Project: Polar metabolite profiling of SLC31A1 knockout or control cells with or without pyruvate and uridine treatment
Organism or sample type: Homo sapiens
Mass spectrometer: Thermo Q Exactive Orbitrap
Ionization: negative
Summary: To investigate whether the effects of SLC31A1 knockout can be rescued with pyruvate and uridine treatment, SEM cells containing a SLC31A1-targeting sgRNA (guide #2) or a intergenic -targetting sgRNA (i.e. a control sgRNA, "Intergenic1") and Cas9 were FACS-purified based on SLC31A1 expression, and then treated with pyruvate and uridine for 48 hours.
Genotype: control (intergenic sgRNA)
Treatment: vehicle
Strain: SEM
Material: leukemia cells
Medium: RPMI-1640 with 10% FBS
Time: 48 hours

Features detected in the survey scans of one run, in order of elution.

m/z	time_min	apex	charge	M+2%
151.051	9.48	8.1e4	-	-
231.015	9.48	7.9e4	-	-
154.028	9.50	3.9e5	-	-
201.041	9.50	3.0e5	-	-
358.092	9.50	2.5e5	1	-
401.017	9.50	1.9e5	1	-
535.027	9.50	1.8e5	-	-
154.002	9.50	1.6e5	-	-
159.030	9.50	1.5e5	-	-
142.015	9.50	1.5e5	-	-
118.030	9.50	1.5e5	-	-
185.987	9.50	1.4e5	-	-
262.065	9.50	1.2e5	-	-
505.143	9.50	1.1e5	-	-
465.090	9.50	9.6e4	-	-
153.946	9.50	9.5e4	-	-
280.983	9.50	7.8e4	-	-
78.959	9.53	9.3e5	-	-
205.036	9.53	3.1e5	-	-
225.065	9.53	3.0e5	-	-
242.080	9.53	2.9e5	-	-
166.015	9.53	2.4e5	-	-
95.962	9.53	2.3e5	-	-
220.033	9.53	1.6e5	-	-
155.035	9.53	1.4e5	-	-
276.073	9.53	1.3e5	-	-
909.222	9.53	1.3e5	-	-
95.014	9.53	1.3e5	-	-
409.009	9.53	8.4e4	-	-
427.126	9.53	7.3e4	-	-
280.036	9.55	2.1e5	-	-
550.118	9.55	7.7e5	1	6
686.126	9.55	7.4e5	1	15
122.985	9.55	5.2e5	-	-
218.036	9.55	4.6e5	-	-
306.056	9.55	4.6e5	-	-
152.012	9.55	3.2e5	-	-
477.070	9.55	2.3e5	-	-
126.020	9.55	1.8e5	-	-
862.160	9.55	1.7e5	-	-
733.188	9.55	1.5e5	-	-
228.064	9.55	1.5e5	-	-
118.051	9.55	1.5e5	-	-
226.049	9.55	8.2e4	-	-
433.083	9.57	1.5e5	-	-
689.129	9.57	9.0e4	1	-
132.030	9.58	1.6e6	1	-
137.041	9.58	7.7e5	-	-
374.086	9.58	7.3e5	1	3
257.981	9.58	6.3e5	-	-
251.024	9.58	3.7e5	-	-
135.056	9.58	3.5e5	-	-
76.012	9.58	2.8e5	-	-
154.003	9.58	2.2e5	-	-
118.999	9.58	2.1e5	-	-
213.002	9.58	1.6e5	-	-
283.067	9.58	1.5e5	-	-
167.035	9.58	1.4e5	-	-
230.067	9.58	1.2e5	-	-
408.086	9.58	1.1e5	-	-
297.083	9.58	1.0e5	-	-
246.063	9.58	9.7e4	-	-
113.036	9.58	8.8e4	-	-
198.061	9.58	8.2e4	-	-
179.056	9.58	8.1e4	-	-
375.057	9.58	8.0e4	-	-
439.111	9.58	7.4e4	-	-
124.994	9.58	7.3e4	-	-
276.988	9.58	7.1e4	-	-
525.037	9.60	9.9e4	1	-
476.072	9.60	9.7e4	-	-
307.065	9.60	7.7e5	1	-
153.990	9.60	2.0e5	-	-
96.009	9.60	1.8e5	-	-
469.084	9.60	1.5e5	-	-
320.035	9.60	1.4e5	-	-
156.001	9.60	1.3e5	-	-
77.013	9.60	1.1e5	-	-
112.999	9.60	9.6e4	-	-
412.065	9.60	8.3e4	-	-
197.913	9.60	7.8e4	-	-
72.993	9.63	3.4e5	-	-
431.077	9.63	3.2e5	1	72
300.050	9.63	2.2e5	-	-
149.046	9.63	2.0e5	-	-
197.979	9.63	1.9e5	-	-
246.023	9.63	1.8e5	-	-
191.011	9.63	1.6e5	-	-
568.131	9.63	1.6e5	-	-
226.083	9.63	1.4e5	-	-
115.040	9.63	1.1e5	-	-
247.094	9.63	1.0e5	-	-
286.050	9.63	8.6e4	-	-
140.983	9.63	8.4e4	-	-
129.024	9.63	8.3e4	-	-
260.071	9.63	7.9e4	-	-
237.092	9.63	7.0e4	-	-
365.085	9.63	7.0e4	-	-
319.031	9.65	9.6e5	-	-
331.049	9.65	2.0e5	-	-
291.084	9.65	3.7e5	1	-
136.040	9.65	2.9e5	-	-
189.052	9.65	2.8e5	-	-
393.068	9.65	2.7e5	-	-
274.057	9.65	2.6e5	-	-
197.996	9.65	1.8e5	-	-
390.105	9.65	9.1e4	-	-
467.085	9.65	8.0e4	-	-
267.072	9.68	5.8e5	-	-
249.062	9.68	4.4e5	1	-
566.115	9.68	3.6e5	1	-
148.994	9.68	2.3e5	-	-
353.073	9.68	2.1e5	1	-
189.041	9.68	1.6e5	-	-
529.085	9.68	1.3e5	-	-
151.051	9.68	1.2e5	-	-
170.995	9.68	9.9e4	-	-
154.047	9.68	9.2e4	-	-
294.994	9.68	8.7e4	-	-
371.047	9.68	7.6e4	-	-
359.063	9.70	3.6e5	1	-
475.067	9.70	3.0e5	-	-
487.095	9.70	1.9e5	-	-
675.074	9.70	1.3e5	1	-
546.099	9.70	9.5e4	-	-
494.083	9.70	8.3e4	-	-
259.985	9.70	1.2e6	-	-
381.046	9.70	1.1e6	1	-
193.035	9.70	9.6e5	-	-
274.000	9.70	7.6e5	-	-
353.054	9.70	3.8e5	-	-
276.987	9.70	3.5e5	-	-
334.046	9.70	3.5e5	-	-
495.080	9.70	2.8e5	-	-
380.052	9.70	2.7e5	-	-
221.030	9.70	2.5e5	-	-
193.008	9.70	2.4e5	-	-
120.999	9.70	2.2e5	-	-
200.998	9.70	2.2e5	-	-
350.976	9.70	1.9e5	-	-
523.074	9.70	1.7e5	-	-
511.074	9.70	1.7e5	-	-
362.042	9.70	1.6e5	-	-
337.078	9.70	1.6e5	-	-
405.086	9.70	1.3e5	-	-
125.002	9.70	1.2e5	-	-
586.993	9.70	1.1e5	-	-
109.029	9.70	9.4e4	-	-
312.086	9.70	7.9e4	-	-
134.025	9.70	7.9e4	-	-
362.994	9.70	7.9e4	-	-
510.078	9.70	7.4e4	-	-
351.039	9.70	7.2e4	-	-
142.051	9.70	7.2e4	-	-
71.014	9.73	1.1e6	-	-
219.051	9.73	6.0e5	-	-
129.014	9.73	1.8e5	-	-
140.035	9.73	1.0e5	-	-
154.994	9.73	1.0e5	-	-
411.079	9.73	9.9e4	-	-
168.013	9.73	9.9e4	-	-
129.057	9.73	8.6e4	-	-
363.035	9.75	9.9e5	1	9
179.056	9.75	1.1e5	-	-
382.081	9.75	7.3e4	-	-
584.125	9.77	3.9e5	1	7
413.059	9.77	8.0e4	-	-
275.041	9.78	1.3e6	-	-
149.034	9.78	5.0e5	-	-
217.036	9.78	3.2e5	-	-
129.014	9.78	3.1e5	-	-
98.025	9.78	3.1e5	-	-
602.135	9.78	2.0e5	1	-
385.052	9.78	1.5e5	-	-
381.543	9.78	1.2e5	-	-
229.012	9.78	1.2e5	-	-
248.078	9.78	1.1e5	-	-
350.036	9.78	1.1e5	-	-
329.052	9.78	1.1e5	-	-
147.019	9.78	1.1e5	-	-
177.004	9.78	1.0e5	-	-
213.002	9.78	9.9e4	-	-
504.007	9.78	9.8e4	-	-
377.054	9.78	8.4e4	-	-
86.987	9.78	8.2e4	-	-
203.020	9.78	8.2e4	-	-
317.052	9.78	7.6e4	-	-
490.998	9.78	7.2e4	-	-
238.979	9.78	7.1e4	-	-
339.058	9.80	1.5e6	1	-
78.959	9.80	5.5e5	-	-
441.050	9.80	2.1e5	-	-
461.025	9.80	1.2e5	-	-
355.053	9.80	1.1e5	-	-
361.041	9.80	9.7e4	-	-
598.038	9.80	9.1e4	-	-
165.067	9.80	7.7e4	-	-
364.992	9.82	1.0e6	1	-
428.058	9.82	9.4e5	-	-
257.982	9.82	6.8e5	-	-
